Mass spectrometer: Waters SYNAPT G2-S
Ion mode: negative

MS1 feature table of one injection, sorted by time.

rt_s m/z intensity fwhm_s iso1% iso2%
153 377.181 1.4e3 5 - -
153 629.203 9.5e2 5 - -
153 287.055 9.4e2 5 - -
153 164.071 9.0e2 6 - -
153 676.098 8.4e2 3 - -
153 301.127 8.3e2 4 - -
153 178.027 8.2e2 12 - -
153 289.165 7.3e2 8 - -
153 651.121 5.6e2 14 - -
153 394.155 4.7e2 7 - -
153 433.207 4.5e2 20 - -
153 389.181 3.5e2 11 - -
154 103.003 3.1e3 6 - -
154 197.117 1.4e3 6 - -
154 445.207 5.9e2 28 - -
154 239.071 4.6e2 23 - -
154 254.012 4.3e2 6 - -
154 180.038 2.8e2 11 - -
156 130.998 4.3e3 5 - -
156 387.130 2.8e3 5 - -
156 294.098 1.8e3 5 - -
156 399.130 1.2e3 4 - -
156 268.065 7.2e2 7 - -
156 266.048 5.3e2 8 - -
156 407.983 5.3e2 11 - -
157 664.228 4.7e3 3 - -
157 632.221 3.2e3 3 - -
157 332.117 2.5e3 5 - -
157 592.207 1.9e3 3 - -
157 263.113 1.9e3 3 - -
157 337.149 1.4e3 7 - -
157 669.203 1.2e3 6 - -
157 614.189 9.6e2 8 - -
157 417.086 7.2e2 4 - -
158 848.298 4.0e3 7 43 20
158 253.051 2.8e3 4 - -
158 461.109 2.5e3 6 23 12
158 590.283 2.4e3 17 - -
158 653.199 1.5e3 7 - -
158 387.093 1.2e3 4 - -
158 818.383 7.7e2 7 - -
158 211.061 7.5e2 25 - -
158 209.081 6.5e2 9 - -
158 227.092 5.9e2 7 - -
158 263.022 3.9e2 11 - -
159 201.113 3.9e3 4 - -
159 107.049 3.5e3 4 - -
159 179.034 2.5e3 18 - -
159 151.039 2.3e3 4 - -
159 264.089 1.4e3 5 - -
159 199.097 1.4e3 8 - -
159 343.140 8.8e2 10 - -
159 220.993 6.4e2 18 - -
159 271.154 6.4e2 13 - -
159 354.039 5.5e2 6 - -
160 337.038 4.2e3 28 - -
160 405.212 3.7e3 4 - -
160 397.150 3.3e3 4 - -
160 385.111 2.4e3 4 - -
160 361.113 1.6e3 3 - -
160 378.159 1.4e3 5 - -
160 419.134 1.4e3 4 - -
160 187.006 1.3e3 16 - -
160 216.981 1.2e3 17 - -
160 525.162 1.1e3 5 - -
160 141.055 1.0e3 3 - -
160 309.145 1.0e3 6 - -
160 245.138 8.6e2 6 - -
160 181.086 7.9e2 5 - -
160 576.140 6.2e2 11 - -
160 401.086 5.7e2 5 - -
160 225.088 5.5e2 6 - -
160 261.043 5.3e2 5 - -
160 447.186 4.4e2 13 - -
160 257.048 4.0e2 12 - -
161 187.097 4.0e3 7 12 -
161 292.122 1.8e3 4 - -
161 273.170 1.3e3 12 - -
161 125.096 1.2e3 3 - -
161 358.126 8.0e2 4 - -
161 662.213 7.3e2 6 - -
161 197.082 6.3e2 8 - -
161 695.186 5.9e2 8 - -
161 254.103 4.0e2 9 - -
161 320.142 4.0e2 8 - -
161 226.017 3.8e2 20 - -
161 382.066 3.7e2 17 - -
161 289.002 3.5e2 14 - -
162 349.148 3.8e3 6 - -
162 379.196 2.3e3 3 - -
162 369.117 1.7e3 4 - -
162 402.044 9.4e2 9 - -
162 591.287 7.1e2 18 - -
162 204.030 6.3e2 16 - -
162 290.105 5.6e2 5 - -
162 584.143 3.6e2 4 - -
162 331.175 2.9e2 8 - -
163 371.134 4.9e3 4 - -
163 365.084 1.6e3 4 - -
163 477.176 1.3e3 7 - -
163 231.123 1.2e3 4 - -
163 145.066 1.2e3 4 - -
163 363.162 7.6e2 9 - -
163 229.108 6.8e2 4 - -
163 329.123 6.6e2 7 - -
163 626.083 5.0e2 15 - -
163 305.124 4.8e2 13 - -
163 357.117 2.9e2 11 - -
164 353.033 3.4e3 31 28 -
164 206.082 2.5e3 5 - -
164 373.149 2.3e3 6 - -
164 665.172 2.1e3 7 45 -
164 162.022 1.9e3 5 - -
164 381.065 1.6e3 16 - -
164 261.134 1.0e3 9 - -
164 395.028 9.2e2 15 - -
164 257.138 7.0e2 6 - -
164 362.161 5.1e2 16 - -
164 381.112 4.2e2 4 - -
164 461.239 3.5e2 17 - -
164 274.985 3.4e2 13 - -
165 254.049 4.2e3 6 16 -
165 306.138 3.9e3 5 - -
165 334.132 3.4e3 5 - -
165 242.012 2.3e3 11 12 -
165 256.118 1.8e3 8 - -
165 388.159 1.1e3 5 - -
165 496.184 1.1e3 6 - -
165 367.012 9.9e2 26 - -
165 139.039 9.5e2 25 - -
165 341.123 9.3e2 8 - -
165 282.135 8.3e2 7 - -
165 264.123 7.7e2 6 - -
165 215.128 5.7e2 12 - -
167 307.139 2.0e3 6 - -
167 379.162 1.6e3 8 - -
167 435.124 9.4e2 6 - -
167 447.222 8.0e2 10 - -
167 441.176 6.8e2 6 - -
167 489.138 6.0e2 5 - -
167 598.120 5.7e2 10 - -
167 631.130 4.7e2 9 - -
167 491.032 3.9e2 9 - -
167 351.021 2.7e2 9 - -
168 480.004 4.9e3 11 - -
168 320.117 3.4e3 6 12 -
168 349.140 2.7e3 4 - -
168 369.116 2.1e3 5 26 -
168 332.117 1.8e3 13 - -
168 378.158 1.8e3 6 - -
168 405.176 1.4e3 6 - -
168 282.968 1.2e3 15 - -
168 137.024 9.1e2 9 - -
168 270.007 8.8e2 23 - -
168 665.176 7.2e2 13 - -
168 429.176 6.3e2 5 - -
168 560.143 6.2e2 6 - -
168 647.127 5.6e2 8 - -
169 535.181 4.8e3 6 - -
169 400.169 2.3e3 4 - -
169 195.065 2.0e3 8 - -
169 513.014 1.6e3 12 24 17
169 593.073 9.1e2 12 - -
169 458.022 8.7e2 9 - -
169 136.040 8.7e2 4 - -
169 612.174 7.3e2 4 - -
169 482.001 5.9e2 9 - -
169 258.133 4.9e2 5 - -
169 528.987 4.7e2 10 - -
169 439.161 3.7e2 12 - -
170 453.080 4.9e3 4 21 -
170 488.156 3.8e3 4 26 -
170 666.089 3.0e3 4 35 -
170 255.066 2.9e3 4 - -
170 677.118 2.6e3 4 - -
170 376.143 2.0e3 7 - -
170 699.099 1.8e3 4 - -
170 369.098 1.6e3 4 - -
170 202.108 1.0e3 8 - -
170 701.164 8.8e2 3 - -
170 377.145 8.7e2 4 - -
170 437.166 8.5e2 4 - -
170 367.050 4.1e2 24 - -
170 836.305 4.0e2 10 - -
170 177.055 3.9e2 25 - -
171 380.174 4.5e3 5 20 -
171 121.065 3.2e3 11 - -
171 132.045 2.5e3 14 - -
171 392.138 2.1e3 6 20 -
171 243.123 1.8e3 7 - -
171 324.968 1.5e3 6 - -
171 338.042 1.0e3 25 - -
171 395.135 8.9e2 8 - -
171 257.012 7.8e2 23 - -
171 521.166 6.3e2 3 - -
171 301.165 5.3e2 16 - -
171 245.466 4.2e2 5 - -
171 343.103 4.2e2 13 - -
171 137.060 4.1e2 17 - -
172 549.161 4.8e3 4 - -
172 348.148 2.8e3 6 - -
172 263.150 1.3e3 4 - -
172 251.103 1.1e3 4 - -
172 257.102 1.1e3 4 - -
172 213.112 9.6e2 6 - -
172 481.006 9.6e2 11 - -
172 358.198 9.2e2 4 - -
172 304.122 8.3e2 11 - -
172 204.067 7.5e2 14 - -
172 291.958 7.0e2 3 - -
172 187.133 3.7e2 5 - -
172 350.150 3.6e2 7 - -
172 245.456 2.6e2 7 - -
173 446.994 3.5e3 10 20 -
173 427.196 1.4e3 4 28 -
173 495.975 1.3e3 12 - -
173 614.190 1.1e3 9 - -
173 417.176 1.0e3 8 - -
173 462.967 7.9e2 8 - -
173 367.144 7.4e2 6 - -
173 443.192 4.0e2 17 - -
173 212.408 3.9e2 8 - -
173 301.038 3.5e2 11 - -
173 477.104 3.0e2 16 - -
174 319.139 4.3e3 4 9 -
174 229.108 4.1e3 4 - -
174 547.145 2.7e3 4 - -
174 247.018 2.6e3 15 - -
174 277.129 2.1e3 5 - -
174 419.090 1.9e3 5 - -
174 153.092 1.6e3 6 - -
174 273.170 1.1e3 7 - -
174 248.012 1.0e3 15 - -
174 254.981 5.1e2 25 - -
174 377.180 5.1e2 12 - -
174 212.425 4.5e2 12 - -
174 459.186 4.3e2 8 - -
174 302.034 3.8e2 18 - -
174 245.495 3.8e2 7 - -
174 196.006 3.7e2 13 - -
174 212.476 3.6e2 9 - -
175 652.164 3.2e3 4 - -
175 138.092 3.0e3 3 - -
175 688.224 2.7e3 4 - -
175 849.283 1.1e3 4 - -
175 847.264 9.6e2 5 - -
175 266.067 8.7e2 5 - -
175 371.133 8.2e2 6 - -
175 181.050 5.4e2 12 - -
175 212.454 4.8e2 9 - -
175 359.171 4.5e2 9 - -
175 333.119 3.4e2 6 - -
175 252.086 3.4e2 11 - -
175 245.522 3.2e2 13 - -
175 259.061 2.5e2 8 - -
176 463.088 4.3e3 5 22 -
176 691.098 3.4e3 6 27 -
176 680.070 3.3e3 6 29 -
176 894.171 2.9e3 4 12 -
176 663.193 2.8e3 5 - -
176 1104.170 1.6e3 4 - -
176 201.112 1.5e3 6 - -
176 713.079 1.2e3 5 - -
176 193.050 1.1e3 6 - -
176 616.203 8.3e2 9 - -
176 543.046 6.1e2 8 - -
176 545.002 4.5e2 6 - -
176 183.102 4.4e2 14 - -
178 103.055 3.0e3 4 - -
178 119.050 2.7e3 5 - -
178 307.139 2.4e3 5 - -
178 253.050 1.8e3 4 - -
178 807.235 1.7e3 4 - -
178 688.096 1.6e3 4 - -
178 204.067 1.1e3 5 - -
178 440.157 8.6e2 8 - -
178 375.160 4.9e2 10 - -
178 428.139 4.1e2 12 - -
178 301.129 3.5e2 16 - -
178 279.017 3.4e2 11 - -
178 461.109 3.4e2 14 - -
178 482.170 3.1e2 19 - -
179 199.097 3.1e3 6 10 -
179 467.059 1.8e3 6 - -
179 424.161 1.2e3 4 - -
179 596.141 1.1e3 3 - -
179 236.096 9.8e2 6 - -
179 574.159 8.8e2 7 - -
179 307.176 6.3e2 10 - -
179 313.166 5.0e2 8 - -
179 193.086 3.9e2 7 - -
179 278.104 3.4e2 9 - -
180 416.155 1.7e3 4 - -
180 452.099 1.7e3 4 - -
180 268.118 1.0e3 4 - -
180 468.067 9.9e2 4 - -
180 225.112 8.3e2 5 - -
180 196.061 6.9e2 4 - -
180 666.208 5.5e2 9 - -
180 296.009 3.8e2 8 - -
180 164.071 3.8e2 8 - -
181 364.179 4.6e3 14 - -
181 245.093 2.4e3 4 - -
181 204.998 1.8e3 35 - -
181 413.145 7.8e2 9 - -
181 665.207 7.5e2 7 - -
181 326.160 5.3e2 7 - -
181 429.140 2.5e2 4 - -
182 164.035 4.9e3 4 - -
182 120.045 3.2e3 4 - -
182 584.141 1.8e3 3 - -
182 418.208 1.4e3 5 - -
182 136.039 1.4e3 4 - -
182 187.097 7.8e2 9 - -
182 214.008 6.3e2 6 - -
183 721.290 2.3e3 3 - -
183 253.035 2.0e3 8 - -
183 682.085 1.9e3 6 - -
183 346.096 1.9e3 10 - -
183 562.159 1.5e3 4 - -
183 715.095 1.1e3 5 - -
183 215.128 9.5e2 10 - -
183 129.091 9.3e2 9 - -
183 318.138 8.2e2 6 - -
183 893.181 7.0e2 5 - -
183 643.176 3.6e2 7 - -
184 403.161 4.9e3 4 24 -
184 165.019 4.8e3 5 - -
184 819.232 4.4e3 4 44 -
184 287.149 3.8e3 4 19 -
184 693.113 2.2e3 5 - -
184 305.160 2.0e3 3 - -
184 835.200 1.8e3 4 - -
184 397.149 1.8e3 4 21 -
184 173.118 1.4e3 4 - -
184 331.139 1.2e3 4 - -
184 103.003 1.2e3 8 - -
184 933.145 1.0e3 4 - -
184 851.264 1.0e3 6 - -
184 130.998 9.2e2 8 - -
184 545.062 8.5e2 3 30 -
184 309.099 8.2e2 7 - -
184 137.024 7.8e2 5 - -
184 245.140 3.5e2 8 - -
184 701.140 3.4e2 12 - -
184 154.014 2.9e2 14 - -
185 809.250 3.1e3 4 - -
185 365.182 1.7e3 11 - -
185 469.074 1.7e3 5 26 -
185 620.198 1.6e3 4 - -
185 258.133 8.0e2 6 - -
185 849.285 6.2e2 8 62 -
185 328.140 5.8e2 7 - -
185 485.050 4.8e2 4 - -
185 547.018 4.6e2 5 - -
185 404.173 4.2e2 20 - -
185 536.128 3.6e2 8 - -
185 301.086 3.1e2 9 - -
185 259.119 3.0e2 9 - -
186 240.124 4.5e3 5 - -
186 308.077 4.0e3 5 - -
186 123.044 3.9e3 35 - -
186 433.113 3.3e3 6 26 -
186 405.119 3.2e3 5 - -
186 204.005 2.9e3 36 - -
186 289.165 2.2e3 8 21 -
186 359.133 1.5e3 7 - -
186 518.167 1.3e3 5 - -
186 524.216 1.2e3 8 34 -
186 380.174 8.1e2 11 - -
186 795.239 5.9e2 11 - -
186 515.082 5.7e2 7 - -
186 635.271 3.9e2 5 - -
186 341.087 2.8e2 7 - -
187 231.087 2.6e3 6 - -
187 209.045 1.5e3 4 - -
187 397.111 1.2e3 6 - -
187 373.148 1.2e3 6 - -
187 302.055 4.8e2 8 - -
187 431.098 4.4e2 16 - -
187 223.080 4.0e2 37 - -
187 101.024 2.9e2 14 - -
189 417.175 2.1e3 5 - -
189 399.165 2.0e3 9 - -
189 211.061 1.6e3 7 - -
189 319.212 6.3e2 8 - -
189 315.180 4.6e2 8 - -
190 262.111 1.6e3 7 - -
190 547.145 7.1e2 4 - -
190 489.138 7.1e2 9 - -
190 342.098 5.5e2 12 - -
190 429.175 3.4e2 14 - -
191 248.092 2.7e3 4 - -
191 403.196 2.1e3 5 32 -
191 157.087 2.0e3 3 - -
191 276.090 1.7e3 4 - -
191 243.123 1.5e3 11 - -
191 199.134 1.4e3 4 - -
191 358.150 1.4e3 4 - -
191 415.121 1.0e3 4 - -
